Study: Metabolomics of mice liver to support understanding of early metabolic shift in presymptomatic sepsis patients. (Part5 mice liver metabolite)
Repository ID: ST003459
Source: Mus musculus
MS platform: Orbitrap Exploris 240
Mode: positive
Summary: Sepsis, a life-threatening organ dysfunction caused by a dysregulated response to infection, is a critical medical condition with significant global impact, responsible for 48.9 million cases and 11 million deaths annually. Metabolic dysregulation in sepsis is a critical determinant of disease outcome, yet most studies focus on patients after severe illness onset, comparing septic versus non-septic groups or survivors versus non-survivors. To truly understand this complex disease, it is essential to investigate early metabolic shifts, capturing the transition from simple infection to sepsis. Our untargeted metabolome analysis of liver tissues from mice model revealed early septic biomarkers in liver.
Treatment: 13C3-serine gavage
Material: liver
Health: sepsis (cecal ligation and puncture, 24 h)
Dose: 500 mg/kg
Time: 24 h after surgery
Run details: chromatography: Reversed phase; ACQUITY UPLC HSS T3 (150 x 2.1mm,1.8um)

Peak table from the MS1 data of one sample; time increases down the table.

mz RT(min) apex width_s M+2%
368.425 10.81 3.3e5 65 -
496.421 10.82 6.5e5 5 -
576.378 10.82 2.9e5 5 -
617.385 10.84 7.8e5 5 -
471.796 10.84 7.7e5 6 -
470.812 10.84 6.2e5 6 -
468.389 10.84 5.3e5 6 -
507.793 10.84 4.5e5 5 -
481.817 10.84 1.3e5 51 -
485.356 10.87 1.5e5 4 -
595.372 10.88 9.3e5 6 -
294.920 10.88 8.5e5 5 -
336.326 10.88 3.4e5 13 -
149.961 10.88 2.5e5 7 -
181.987 10.88 1.3e5 17 -
148.977 10.88 1.3e5 12 -
281.912 10.88 1.1e5 31 -
424.363 10.89 3.6e5 7 -
463.342 10.90 2.0e5 5 -
573.358 10.91 9.7e5 5 -
380.337 10.91 1.4e5 14 -
441.330 10.92 1.8e5 4 -
540.447 10.93 3.8e5 5 -
628.463 10.93 2.1e5 6 -
820.601 10.93 1.5e5 4 -
551.345 10.94 8.7e5 6 -
620.404 10.94 2.2e5 5 -
399.359 10.95 4.3e5 5 -
421.340 10.95 1.3e5 3 -
776.573 10.98 2.0e5 4 -
700.264 10.98 1.1e5 88 -
529.332 10.99 7.4e5 7 -
685.436 10.99 3.5e5 203 -
732.547 11.00 3.8e5 5 -
684.297 11.01 1.3e5 105 -
255.232 11.02 4.0e5 6 -
540.410 11.02 2.3e5 6 -
584.472 11.02 2.1e5 5 -
664.428 11.02 1.2e5 3 -
507.319 11.03 5.7e5 5 -
688.521 11.03 5.3e5 5 -
237.221 11.03 2.1e5 5 -
253.214 11.04 7.1e5 5 -
716.517 11.05 1.9e5 6 -
644.494 11.06 7.0e5 5 -
485.306 11.06 3.4e5 6 -
952.578 11.06 2.1e5 6 -
683.293 11.07 6.4e5 99 -
496.384 11.07 2.1e5 7 -
544.338 11.07 2.0e5 6 -
429.240 11.07 1.7e5 13 -
600.468 11.08 8.8e5 5 -
908.551 11.08 3.3e5 6 -
628.500 11.08 1.2e5 3 -
503.822 11.10 6.6e5 3 -
294.920 11.10 3.8e5 3 -
507.793 11.10 3.0e5 3 -
672.490 11.10 1.6e5 5 -
71.086 11.11 2.6e5 15 -
708.456 11.11 1.2e5 5 -
556.442 11.12 1.1e6 5 -
358.368 11.12 1.8e5 4 -
312.362 11.12 1.7e5 10 -
236.072 11.12 1.4e5 132 -
463.293 11.12 1.4e5 5 -
452.358 11.12 1.2e5 12 -
864.526 11.13 3.8e5 6 -
454.293 11.13 1.6e5 5 -
413.266 11.14 9.8e5 12 -
512.416 11.15 1.3e6 5 -
678.338 11.16 4.4e5 101 -
468.389 11.17 1.3e6 5 -
820.499 11.18 4.1e5 6 -
292.285 11.18 3.6e5 5 -
584.437 11.18 2.4e5 7 -
297.240 11.18 2.2e5 6 -
659.287 11.20 2.8e5 6 -
637.305 11.20 2.7e5 5 -
424.363 11.21 1.2e6 6 -
407.337 11.21 1.5e5 4 -
675.261 11.21 1.2e5 5 -
380.337 11.22 9.5e5 5 -
363.311 11.22 6.4e5 5 -
776.473 11.22 4.0e5 7 -
513.321 11.22 1.2e5 39 -
319.284 11.23 9.3e5 5 -
336.311 11.23 6.7e5 5 -
732.447 11.26 3.6e5 6 -
557.348 11.26 1.2e5 28 -
698.264 11.27 1.0e6 113 -
470.351 11.27 1.2e5 9 -
269.247 11.28 3.7e5 7 -
556.342 11.29 1.1e5 6 -
688.421 11.31 3.0e5 7 -
280.263 11.31 2.0e5 5 -
425.267 11.31 1.1e5 6 -
426.324 11.32 1.4e5 6 -
660.308 11.33 9.4e5 106 -
644.394 11.33 2.3e5 6 -
691.350 11.33 2.0e5 13 -
